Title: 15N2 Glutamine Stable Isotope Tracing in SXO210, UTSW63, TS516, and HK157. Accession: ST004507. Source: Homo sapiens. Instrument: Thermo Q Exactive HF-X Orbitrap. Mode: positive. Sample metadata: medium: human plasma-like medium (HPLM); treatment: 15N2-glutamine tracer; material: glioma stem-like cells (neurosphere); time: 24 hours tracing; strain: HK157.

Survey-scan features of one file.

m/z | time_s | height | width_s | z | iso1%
290.883 | 346 | 5.1e4 | 22 | - | -
266.922 | 346 | 4.1e4 | 20 | - | -
227.084 | 346 | 2.9e4 | 9 | - | -
282.896 | 346 | 2.9e4 | 6 | - | -
267.076 | 346 | 2.4e4 | 5 | - | -
282.839 | 347 | 6.4e4 | 19 | - | -
178.873 | 347 | 4.1e4 | 19 | - | -
274.909 | 347 | 3.1e4 | 7 | - | -
157.097 | 347 | 2.3e4 | 12 | - | -
100.050 | 347 | 2.2e4 | 14 | - | -
159.112 | 348 | 2.3e4 | 27 | - | -
172.169 | 348 | 2.2e4 | 9 | - | -
351.842 | 349 | 3.8e4 | 25 | - | -
329.005 | 349 | 3.7e4 | 12 | - | -
335.868 | 349 | 3.4e4 | 25 | - | -
163.933 | 350 | 5.2e4 | 21 | - | -
436.819 | 350 | 2.3e4 | 7 | - | -
110.060 | 350 | 2.2e4 | 15 | - | -
353.115 | 352 | 4.8e4 | 8 | - | -
269.896 | 352 | 4.3e4 | 29 | - | -
285.870 | 352 | 3.7e4 | 12 | - | -
170.088 | 352 | 3.0e4 | 11 | - | -
229.961 | 352 | 2.6e4 | 11 | - | -
189.969 | 353 | 4.6e4 | 16 | - | -
205.943 | 353 | 4.6e4 | 14 | - | -
164.091 | 353 | 4.0e4 | 9 | - | -
370.848 | 353 | 3.3e4 | 11 | - | -
187.057 | 353 | 3.3e4 | 6 | - | -
351.853 | 353 | 2.6e4 | 8 | - | -
133.098 | 354 | 2.3e5 | 7 | - | -
208.918 | 354 | 1.9e5 | 8 | - | -
87.093 | 354 | 1.3e5 | 8 | - | -
248.148 | 354 | 1.2e5 | 8 | - | -
293.894 | 354 | 1.1e5 | 8 | - | -
224.891 | 354 | 1.1e5 | 8 | - | -
248.910 | 354 | 6.2e4 | 8 | - | -
394.846 | 354 | 6.0e4 | 6 | - | -
139.097 | 354 | 5.8e4 | 13 | - | -
141.912 | 354 | 5.4e4 | 9 | - | -
325.843 | 354 | 5.1e4 | 6 | - | -
184.002 | 354 | 5.1e4 | 8 | - | -
277.921 | 354 | 5.0e4 | 8 | - | -
349.861 | 354 | 4.1e4 | 6 | - | -
264.884 | 354 | 4.1e4 | 12 | - | -
245.935 | 354 | 3.9e4 | 11 | - | -
372.099 | 354 | 3.9e4 | 27 | - | -
269.098 | 354 | 3.8e4 | 21 | - | -
202.941 | 354 | 3.7e4 | 7 | - | -
266.876 | 354 | 3.4e4 | 8 | - | -
280.857 | 354 | 3.1e4 | 7 | - | -
232.936 | 354 | 3.0e4 | 9 | - | -
139.111 | 354 | 3.0e4 | 46 | - | -
479.823 | 354 | 2.5e4 | 5 | - | -
362.898 | 354 | 2.4e4 | 5 | - | -
341.017 | 354 | 2.3e4 | 7 | - | -
290.920 | 354 | 2.2e4 | 7 | - | -
147.959 | 354 | 2.1e4 | 9 | - | -
359.027 | 354 | 2.1e4 | 20 | - | -
495.797 | 354 | 2.1e4 | 5 | - | -
149.059 | 354 | 2.1e4 | 13 | - | -
309.868 | 355 | 1.2e5 | 6 | - | -
192.944 | 355 | 1.0e5 | 7 | - | -
378.872 | 355 | 5.7e4 | 6 | - | -
410.820 | 355 | 4.9e4 | 5 | - | -
240.865 | 355 | 4.8e4 | 6 | - | -
319.053 | 355 | 4.3e4 | 12 | - | -
420.005 | 355 | 3.5e4 | 7 | - | -
330.855 | 355 | 3.4e4 | 11 | - | -
335.027 | 355 | 3.3e4 | 9 | - | -
415.833 | 355 | 2.8e4 | 7 | - | -
125.938 | 355 | 2.8e4 | 9 | - | -
327.881 | 355 | 2.7e4 | 18 | - | -
90.074 | 355 | 2.5e4 | 42 | - | -
245.878 | 355 | 2.2e4 | 7 | - | -
354.874 | 355 | 2.1e4 | 13 | - | -
179.063 | 355 | 2.1e4 | 16 | - | -
153.063 | 356 | 2.0e5 | 25 | - | -
104.107 | 356 | 1.6e5 | 30 | - | -
333.887 | 356 | 4.1e4 | 8 | - | -
218.915 | 356 | 3.5e4 | 12 | - | -
345.883 | 356 | 2.7e4 | 16 | - | -
209.051 | 356 | 2.7e4 | 7 | - | -
404.031 | 356 | 2.2e4 | 6 | - | -
399.858 | 356 | 2.2e4 | 6 | - | -
346.829 | 356 | 2.1e4 | 7 | - | -
101.107 | 358 | 6.8e4 | 36 | - | -
179.906 | 358 | 3.3e4 | 16 | - | -
314.881 | 358 | 3.2e4 | 12 | - | -
130.049 | 358 | 2.3e4 | 18 | - | -
240.094 | 358 | 2.2e4 | 39 | - | -
265.955 | 358 | 2.1e4 | 12 | - | -
178.122 | 358 | 2.1e4 | 29 | - | -
311.907 | 359 | 2.9e4 | 19 | - | -
127.050 | 359 | 2.1e4 | 22 | - | -
163.053 | 360 | 4.1e4 | 12 | - | -
367.816 | 360 | 2.9e4 | 23 | - | -
262.977 | 361 | 4.3e4 | 15 | - | -
144.959 | 361 | 2.4e4 | 32 | - | -
375.860 | 361 | 2.3e4 | 11 | - | -
200.175 | 362 | 3.5e4 | 13 | - | -
